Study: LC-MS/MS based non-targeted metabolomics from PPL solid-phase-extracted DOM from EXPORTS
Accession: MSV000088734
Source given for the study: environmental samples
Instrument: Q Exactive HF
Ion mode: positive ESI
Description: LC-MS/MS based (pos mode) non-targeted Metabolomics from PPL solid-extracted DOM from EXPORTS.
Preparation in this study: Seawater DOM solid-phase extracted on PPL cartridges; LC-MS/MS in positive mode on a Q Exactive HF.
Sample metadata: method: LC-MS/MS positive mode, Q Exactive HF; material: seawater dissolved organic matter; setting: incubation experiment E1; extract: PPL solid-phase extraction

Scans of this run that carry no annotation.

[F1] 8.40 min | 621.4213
74.0971:999 621.4185:768 183.1625:423 147.1859:92 185.1600:78 303.3247:52 534.0556:32

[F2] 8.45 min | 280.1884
280.1892:999 188.9480:53 142.0686:48 88.9835:46

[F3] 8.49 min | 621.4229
74.0971:999 183.1625:444 621.4144:139 185.1595:97 147.1858:87 303.3301:42 57.0707:29

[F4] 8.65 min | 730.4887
74.0971:999 183.1624:819 185.1601:163 218.8894:140 147.1859:126 292.2291:68 303.3183:52 83.9166:36 330.2969:32

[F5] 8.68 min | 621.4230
74.0971:999 183.1624:338 219.2424:100 147.1857:77 185.1595:52 183.7996:38 435.2728:36 323.8707:34 117.9315:32

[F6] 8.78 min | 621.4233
74.0971:999 183.1625:491 185.1594:109 147.1853:87 75.0999:48 307.9486:42 507.5297:40 111.1166:39 453.5449:36 51.0287:36

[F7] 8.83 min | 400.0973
74.0970:999 57.0707:112 328.7551:56 348.6809:55 91.8684:52

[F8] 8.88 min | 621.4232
74.0971:999 183.1624:493 185.1596:117 147.1857:81 208.9630:31 367.3781:30 172.9465:29

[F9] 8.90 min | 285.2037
285.2065:999 225.1274:153 197.1321:151 211.1477:107 157.1004:101 211.1116:100 239.1420:99 183.1168:91 240.2315:75 243.1382:72 267.1729:71 145.1005:67 257.1532:67 229.1223:67 143.0859:66 81.0703:64 95.0857:64 169.1014:61 267.1385:59 225.1645:59 93.0708:52 201.1284:49 239.1795:48 159.0802:45 209.1311:45 135.1140:44 119.0855:44 89.1023:44

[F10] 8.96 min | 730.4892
74.0971:999 183.1624:729 185.1595:107 147.1855:104 292.2265:45 57.0705:40 303.3114:34 173.0239:33 166.0170:31 60.0078:27

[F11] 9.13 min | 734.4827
74.0971:999 185.1598:424 183.1626:359 219.0355:271 147.1860:132 729.9028:81 304.3771:78 726.5167:71 117.8579:71 414.1862:66 171.8158:64 92.0346:64 319.9492:63

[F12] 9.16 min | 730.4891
74.0971:999 183.1623:740 216.8719:252 185.1585:148 147.1852:137 303.3202:54 292.2274:39 195.0720:35 386.3224:35 64.9046:28 110.1094:28

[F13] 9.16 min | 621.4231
74.0970:999 183.1626:558 185.1593:125 147.1857:107 303.3379:47 440.6992:34 77.0969:26

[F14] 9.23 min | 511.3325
511.3325:999 219.1745:197 292.1570:192 74.0970:82 264.1614:78 249.1391:58 203.1433:46 293.1651:36 221.9823:20 127.8289:14 250.1125:14 222.0038:13 127.8386:12 300.2582:11 171.0002:10 75.1003:10 383.3239:10

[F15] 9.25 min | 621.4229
74.0971:999 183.1626:431 185.1586:143 147.1857:87 219.8094:69 57.0707:42 303.3181:36 557.2349:25 239.8801:24 214.1676:23 446.5031:22

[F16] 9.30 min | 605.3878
605.3884:999 74.0971:172 219.2240:110 57.0706:42 95.0863:34 50.9592:30

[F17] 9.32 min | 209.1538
111.1171:999 69.0705:713 209.1519:527 121.1014:274 99.0444:266 107.0858:240 117.9601:236 135.1173:204 95.0860:196 81.0708:183 109.1013:180 149.1329:146 57.0707:140 93.0705:134 163.1482:133 83.0861:118 191.1430:113 194.1091:108 55.0550:106 153.0908:97 135.9700:95 149.0964:95 123.1173:92 139.0754:90 125.0962:88 67.0549:83 181.1019:82 85.0290:75 191.1802:68 97.0654:65 79.0552:62 83.0495:60 135.0809:56 179.0857:53 163.1115:47 121.0658:42

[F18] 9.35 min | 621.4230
74.0971:999 183.1624:457 185.1592:117 147.1853:111 221.0839:68 373.7863:36 540.3559:34 237.9380:33 303.3317:33 183.2127:31 146.8585:29 221.1056:27 167.8810:27

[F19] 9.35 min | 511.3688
219.1746:999 213.1387:539 431.3054:244 511.3707:238 74.0970:200 293.2014:186 469.2453:47 203.1435:40 219.1504:39 263.0809:37 171.1154:27 398.2146:21 303.3093:21

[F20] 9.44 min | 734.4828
74.0971:999 185.1593:441 183.1622:409 147.1864:119 294.2260:70 696.1675:65 168.8895:64 210.0368:60 428.4090:59 181.7957:59 389.0087:53

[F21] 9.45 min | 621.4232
74.0971:999 183.1624:556 185.1593:150 147.1858:105 57.0706:30 54.0392:29 92.0237:26

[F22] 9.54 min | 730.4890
74.0971:999 183.1625:798 147.1858:148 185.1590:129 59.0500:63 292.2284:58 221.1005:54 221.1219:43 401.2931:36 80.0222:26 57.0709:26 373.3800:25 68.9040:25

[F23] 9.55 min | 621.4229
74.0971:999 183.1625:446 185.1599:130 147.1859:97 89.0601:41 57.0706:37 303.3391:25 339.9586:25 518.0127:25 467.8874:24 514.0370:22 559.8931:22 168.0708:21 53.0469:20

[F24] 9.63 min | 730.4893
74.0971:999 183.1625:840 185.1589:156 147.1857:115 217.1349:83 217.1093:81 292.2276:42 303.3402:28 289.0482:27 242.2375:26 364.1539:24 94.1114:24 79.9531:23 241.0778:23

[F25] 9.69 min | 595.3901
595.3901:999 74.0971:406 219.1736:273 291.1491:138 219.2177:121 511.3326:107 292.1568:72 546.1826:58 375.0327:58 67.9711:56 123.8351:55

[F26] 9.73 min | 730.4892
74.0970:999 183.1625:839 185.1586:140 219.0187:127 147.1858:98 292.2285:70 650.4479:57 569.4385:38 171.7976:35

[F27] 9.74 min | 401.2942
74.0970:999 401.2881:284 183.1624:149 119.0856:44 173.0965:41 57.0706:39 147.1858:37 343.1333:35 171.1163:30 95.0860:28 227.1442:28 107.0861:28 245.8481:28 80.9484:27 133.1019:26 93.0697:26 159.0816:25 121.1016:25

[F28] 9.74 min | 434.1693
74.0971:999 218.1271:168 98.9844:116 57.0706:88

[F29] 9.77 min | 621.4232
74.0971:999 183.1625:556 621.4233:172 185.1590:130 147.1854:94 303.3227:34 57.0705:28 403.9520:28 431.1047:25 458.9463:25

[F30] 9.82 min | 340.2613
74.0971:999 98.9847:380 57.0706:168 220.0131:53 220.0369:43 155.0465:28 259.1160:26 284.8214:24
